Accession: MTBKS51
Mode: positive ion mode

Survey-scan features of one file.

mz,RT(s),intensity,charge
475.986,184,5.1e1,-
180.058,184,4.2e1,-
532.161,185,4.9e1,-
268.107,186,4.6e1,-
483.207,188,1.1e2,-
702.209,188,8.5e1,-
117.095,188,7.3e1,-
334.040,189,1.4e2,-
113.968,191,1.4e2,1
102.018,191,4.9e1,-
413.143,191,6.9e1,-
607.186,191,6.7e1,-
192.073,193,3.9e1,-
130.013,194,5.2e1,-
405.107,195,5.2e1,-
131.055,196,4.8e1,-
111.023,197,4.8e1,-
426.145,199,1.4e2,-
546.049,199,3.8e1,-
234.105,199,9.9e1,-
185.128,200,1.7e2,-
1043.143,200,1.4e2,-
518.080,200,8.5e1,-
798.132,200,7.8e1,1
502.994,200,7.5e1,1
422.029,200,7.4e1,-
532.074,200,7.3e1,-
1533.261,200,6.6e1,1
136.116,200,6.3e1,-
573.168,200,6.1e1,1
306.039,200,5.6e1,-
186.132,200,5.2e1,-
547.045,200,5.0e1,-
1011.195,200,1.4e2,-
204.129,200,9.0e1,-
436.154,200,7.6e1,-
438.127,200,6.9e1,-
498.173,200,5.3e1,-
306.033,201,4.8e1,-
130.015,202,4.4e1,-
225.083,205,1.2e2,-
193.090,205,9.1e1,-
161.066,205,5.5e1,-
654.207,207,1.5e2,1
130.012,209,4.5e1,-
102.016,210,5.0e1,-
111.025,210,4.7e1,-
369.124,211,6.6e1,-
193.055,213,1.5e2,-
757.224,213,1.0e2,1
186.965,213,6.4e1,-
611.164,215,9.4e1,1
466.139,216,1.6e2,-
130.972,217,9.9e1,-
110.022,218,4.2e1,-
158.009,219,1.2e2,-
369.123,221,8.8e1,-
154.995,222,3.9e1,-
111.025,222,4.8e1,-
648.079,223,4.9e1,-
744.224,224,7.4e1,-
794.140,224,4.9e1,1
649.077,224,4.7e1,-
422.144,224,4.7e1,-
364.130,224,1.4e2,-
400.015,224,4.0e1,-
141.965,225,9.4e1,-
654.201,226,1.3e2,1
521.211,227,4.9e1,-
236.139,228,1.3e2,-
482.060,228,4.7e1,-
409.115,229,1.5e2,-
993.255,229,1.2e2,-
608.648,229,1.2e2,-
418.174,229,1.1e2,-
811.207,229,8.5e1,-
599.158,229,6.5e1,-
373.122,229,6.3e1,-
432.190,229,5.4e1,-
774.253,229,4.2e1,-
487.056,229,1.7e2,-
175.045,229,1.6e2,-
414.089,229,1.1e2,2
606.649,229,5.4e1,-
145.053,229,5.1e1,-
662.119,229,4.1e1,-
378.123,230,8.3e1,-
739.209,230,5.1e1,1
922.123,230,7.6e1,-
923.115,230,7.1e1,-
385.124,230,4.8e1,-
331.123,230,3.9e1,-
479.080,231,8.5e1,-
1010.060,231,7.8e1,1
219.066,231,5.1e1,-
452.042,231,1.1e2,-
382.107,231,8.1e1,-
535.005,231,6.9e1,-
398.115,231,6.8e1,-
449.113,231,6.2e1,-
431.119,231,5.6e1,-
269.066,231,5.5e1,-
381.120,231,5.0e1,-
175.121,234,3.8e1,-
377.165,234,6.3e1,-
370.118,235,3.9e1,-
441.053,237,1.7e2,-
386.127,237,9.4e1,-
665.115,237,8.0e1,-
338.019,237,4.4e1,-
425.086,238,1.5e2,1
795.232,238,1.3e2,-
411.091,238,1.3e2,1
418.177,238,1.2e2,-
612.171,238,1.1e2,-
525.207,238,7.9e1,-
409.114,238,8.8e1,1
538.194,239,9.1e1,-
207.144,241,1.4e2,-
186.963,243,8.5e1,-
379.102,243,1.1e2,-
474.141,244,4.1e1,-
448.166,244,5.2e1,-
154.996,244,4.2e1,-
538.197,247,4.4e1,-
433.122,248,5.3e1,-
207.075,249,6.3e1,-
608.161,249,3.9e1,-
207.070,249,6.6e1,-
757.216,250,6.2e1,-
335.167,251,3.8e1,-
186.964,252,7.6e1,-
484.185,252,1.0e2,-
102.019,253,4.8e1,-
476.313,253,4.6e1,-
1243.242,255,7.7e1,-
918.126,255,6.9e1,-
623.125,255,4.6e1,-
633.125,255,4.6e1,-
162.061,255,1.0e2,-
487.039,255,7.3e1,-
619.125,255,6.9e1,-
971.201,255,6.4e1,-
617.151,255,6.1e1,1
417.078,256,6.3e1,-
127.043,256,6.1e1,-
376.056,256,4.6e1,-
340.163,257,6.0e1,-
449.112,257,1.3e2,-
741.227,261,7.5e1,-
207.141,263,6.7e1,-
512.210,265,8.6e1,-
741.222,265,9.1e1,-
422.029,266,6.0e1,-
130.070,266,1.6e2,1
452.040,266,8.5e1,-
205.051,266,7.8e1,-
535.005,266,5.7e1,-
177.056,266,4.6e1,-
479.080,266,4.5e1,-
370.141,266,4.2e1,-
421.019,267,8.0e1,-
208.088,267,6.9e1,1
206.058,267,6.1e1,-
681.167,268,5.4e1,1
512.210,269,7.0e1,1
522.112,269,5.5e1,1
128.957,269,8.3e1,-
826.300,272,6.4e1,-
225.155,273,1.7e2,-
165.133,273,8.6e1,-
189.133,273,4.9e1,-
787.205,274,7.4e1,1
102.017,274,5.1e1,-
492.156,274,1.6e2,-
1064.188,276,1.3e2,1
1157.336,276,1.1e2,1
287.060,276,9.5e1,-
569.085,276,9.0e1,-
1181.293,276,7.4e1,1
1791.424,276,4.6e1,-
532.039,276,4.5e1,-
527.062,276,4.5e1,-
919.145,276,4.3e1,-
725.234,276,5.6e1,1
603.135,276,5.6e1,-
1788.411,276,5.3e1,1
1035.216,276,4.9e1,1
715.140,276,4.7e1,-
637.288,277,8.5e1,-
503.193,279,1.6e2,-
538.230,279,4.1e1,-
341.146,279,4.1e1,-
111.985,282,4.2e1,-
512.208,283,5.8e1,-
182.983,283,3.9e1,-
186.963,286,8.1e1,-
450.204,287,8.6e1,-
464.220,287,3.8e1,-
457.114,287,1.2e2,-
155.075,287,8.7e1,-
472.069,288,9.7e1,-
188.117,288,7.1e1,-
257.103,288,5.5e1,-
154.992,289,5.3e1,-
513.083,292,5.8e1,-
1047.209,292,5.1e1,-
395.012,292,1.6e2,-
436.036,292,1.6e2,1
392.047,292,1.6e2,-
365.049,292,1.2e2,-
209.078,292,1.1e2,-
426.166,292,1.1e2,-
363.074,292,1.0e2,-
351.019,292,7.9e1,-
413.021,292,7.9e1,-
1079.151,292,6.5e1,-
739.087,292,6.3e1,1
803.132,292,6.2e1,-
545.130,292,4.3e1,-
663.118,292,4.0e1,-
1399.214,292,3.9e1,-
207.485,293,1.2e2,-
679.153,293,9.7e1,1
517.134,293,9.3e1,-
633.110,293,7.8e1,1
327.073,293,6.8e1,-
1059.135,293,6.5e1,-
619.075,293,6.0e1,-
339.076,293,8.7e1,-
412.016,293,5.5e1,-
589.115,293,4.4e1,-
367.015,293,3.8e1,-
436.185,294,1.0e2,-
469.185,295,7.9e1,-
441.144,295,7.0e1,-
561.166,296,5.8e1,-
397.017,297,5.0e1,-
251.190,297,4.3e1,-
154.998,297,4.2e1,-
801.220,297,1.4e2,1
735.084,297,1.4e2,-
372.136,297,5.0e1,-
698.186,297,4.5e1,-
734.080,298,1.2e2,-
365.052,298,1.1e2,1
705.126,298,1.0e2,-
225.084,298,8.0e1,-
394.012,298,5.9e1,-
395.016,298,1.2e2,1
339.080,298,5.6e1,-
154.994,301,4.5e1,-
341.145,303,5.5e1,-
538.226,303,5.0e1,-
182.195,304,1.1e2,-
154.990,305,4.6e1,-
401.163,305,4.5e1,-
559.205,306,5.9e1,-
612.120,306,4.6e1,-
207.147,307,4.1e1,-
111.985,307,4.1e1,-
186.962,307,8.6e1,-
102.017,307,5.1e1,-
518.029,312,1.6e2,1
124.116,312,1.0e2,-
238.102,312,8.9e1,-
714.204,312,8.5e1,1
204.094,312,7.2e1,-
188.116,312,8.0e1,-
400.151,313,7.5e1,-
492.227,315,5.8e1,-
182.982,318,4.2e1,-
154.994,319,4.8e1,-
801.226,322,3.9e1,-
702.237,323,7.5e1,-
541.196,323,5.6e1,-
700.232,323,5.5e1,-
502.173,324,6.6e1,-
369.124,325,7.7e1,-
624.226,325,3.9e1,-
1202.379,325,4.1e1,-
592.179,326,8.4e1,-
102.020,327,4.7e1,-
492.224,328,3.9e1,-
102.017,331,5.1e1,-
154.996,331,5.1e1,-
182.981,331,4.2e1,-
141.964,332,9.3e1,1
128.957,332,8.8e1,-
154.993,332,4.7e1,-
182.987,334,4.4e1,-
111.985,336,4.3e1,-
128.956,343,7.6e1,-
559.211,343,5.2e1,-
575.172,343,4.3e1,-
191.150,343,3.8e1,-
592.179,344,9.7e1,-
207.072,344,8.0e1,-
351.113,344,6.7e1,-
457.210,344,5.8e1,-
207.156,345,4.9e1,-
646.096,345,4.3e1,-
617.142,345,4.1e1,-
647.108,345,3.9e1,-
593.180,346,3.8e1,-
492.223,346,5.6e1,-
309.230,346,4.2e1,-
182.980,347,5.1e1,-
309.236,347,4.4e1,-
154.996,347,4.2e1,-
141.965,348,8.6e1,-
186.963,351,9.0e1,-
130.013,351,7.7e1,-
238.117,354,1.6e2,-
434.079,354,1.0e2,-
422.131,354,1.6e2,1
414.167,354,1.3e2,-
252.113,354,1.2e2,-
478.131,354,6.8e1,-
524.135,354,6.4e1,1
420.154,354,4.8e1,-
186.136,354,4.2e1,-
955.230,354,4.1e1,1
252.116,355,1.4e2,-
502.084,355,7.8e1,-
516.071,355,6.4e1,-
536.041,355,6.3e1,-
380.157,355,4.3e1,-
202.132,356,1.4e2,-
619.279,357,1.4e2,-
573.276,358,7.4e1,1
667.264,358,6.1e1,1
591.282,359,5.1e1,1
141.964,359,8.0e1,-
102.016,361,4.7e1,-
154.993,362,5.5e1,-
112.020,366,4.1e1,-
543.206,367,6.9e1,1
111.987,367,4.8e1,-
575.180,370,5.3e1,1
535.179,371,3.8e1,-
154.999,376,4.4e1,-
544.212,377,7.7e1,-
154.995,379,5.6e1,-
597.125,380,5.0e1,-
596.120,380,5.4e1,-
525.198,381,7.6e1,1
342.264,382,3.9e1,-
113.968,383,1.5e2,-
158.008,386,1.2e2,-
102.018,388,5.5e1,-
369.122,388,6.9e1,-
154.996,389,5.3e1,-
111.986,389,4.3e1,-
182.982,393,5.5e1,-
111.988,397,4.8e1,-
679.260,400,8.6e1,1
154.996,400,5.6e1,-
585.272,400,1.0e2,1
182.983,401,4.7e1,-
128.956,413,9.5e1,-
102.017,415,5.1e1,-
182.986,415,3.8e1,-
154.993,420,5.0e1,-
163.045,429,4.3e1,-
141.965,431,9.6e1,-
154.995,434,6.2e1,-
111.984,435,4.6e1,-
159.971,438,3.8e1,-
226.186,439,5.5e1,-
102.019,440,5.1e1,-
182.979,446,4.5e1,-
102.017,451,4.8e1,-
159.972,453,4.4e1,-
130.971,456,1.4e2,-
111.990,463,4.2e1,-
169.984,465,4.2e1,-
154.996,474,5.7e1,-
111.989,476,4.6e1,-
154.995,477,5.6e1,-
518.109,478,6.8e1,1
335.067,478,4.7e1,-
482.227,479,7.3e1,-
186.963,490,1.2e2,-
141.963,491,7.4e1,-
111.987,491,4.5e1,-
228.203,492,8.4e1,-
141.964,493,8.5e1,-
228.200,493,8.1e1,-
186.965,500,9.9e1,-
182.983,503,4.9e1,-
159.970,503,4.1e1,-
154.995,514,5.7e1,-
186.962,515,1.2e2,-
102.018,517,4.9e1,-
141.967,517,8.8e1,-
159.973,521,4.1e1,-
186.963,522,1.2e2,1
102.017,523,4.2e1,-
130.013,524,8.7e1,1
